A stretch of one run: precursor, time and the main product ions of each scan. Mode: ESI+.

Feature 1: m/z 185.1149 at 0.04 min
84.960/3; 125.060/8; 140.896/2; 153.056/15; 185.115/100.

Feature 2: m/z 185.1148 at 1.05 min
84.960/3; 153.055/12; 154.062/2; 185.115/100.

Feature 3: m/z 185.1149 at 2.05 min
84.960/5; 125.060/3; 153.055/17; 177.043/3; 185.115/100.

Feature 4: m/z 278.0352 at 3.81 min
51.940/9; 55.055/5; 83.930/4; 103.956/4; 119.951/10; 145.967/10; 151.993/10; 170.003/34; 181.990/16; 183.982/16; 188.013/32; 193.019/4; 201.992/9; 211.030/86; 212.031/8; 255.020/29; 273.030/100.

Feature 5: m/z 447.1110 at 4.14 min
107.972/5; 152.957/5; 187.951/4; 200.993/5; 201.934/5; 212.055/4; 243.272/5; 249.969/18; 257.900/5; 267.980/50; 285.990/7; 298.079/5; 311.969/100; 382.673/5; 424.095/9.

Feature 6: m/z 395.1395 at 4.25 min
216.009/12; 259.998/100; 261.000/9; 372.124/11.

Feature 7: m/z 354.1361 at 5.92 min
71.086/5; 90.948/6; 154.979/5; 156.995/52; 172.990/8; 175.005/72; 176.009/5; 198.021/7; 218.995/100; 237.006/20; 242.012/10; 331.120/10.

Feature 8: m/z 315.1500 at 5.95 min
71.086/5; 159.033/17; 185.013/37; 203.023/100; 221.034/49; 315.148/45.

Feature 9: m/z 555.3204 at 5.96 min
159.033/5; 185.012/33; 203.023/100; 221.034/46; 315.148/53; 333.159/30; 443.196/9; 555.323/29.

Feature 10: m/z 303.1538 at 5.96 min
84.960/5; 97.852/4; 167.812/4; 171.014/24; 191.029/39; 239.115/6; 243.757/5; 275.150/5; 303.154/100.

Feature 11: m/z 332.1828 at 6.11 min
55.492/4; 75.530/5; 88.153/5; 147.982/5; 194.118/12; 250.583/5; 332.184/100.

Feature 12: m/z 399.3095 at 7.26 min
55.921/6; 57.070/14; 71.086/9; 94.922/7; 129.055/8; 184.074/18; 264.270/10; 399.310/100.

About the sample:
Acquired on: Q Exactive
Study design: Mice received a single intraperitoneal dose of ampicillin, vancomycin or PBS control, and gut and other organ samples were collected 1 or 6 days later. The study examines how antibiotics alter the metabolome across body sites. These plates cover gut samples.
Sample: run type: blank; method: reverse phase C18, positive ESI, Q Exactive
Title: ABX 3D Mouse Plates 1-16
Repository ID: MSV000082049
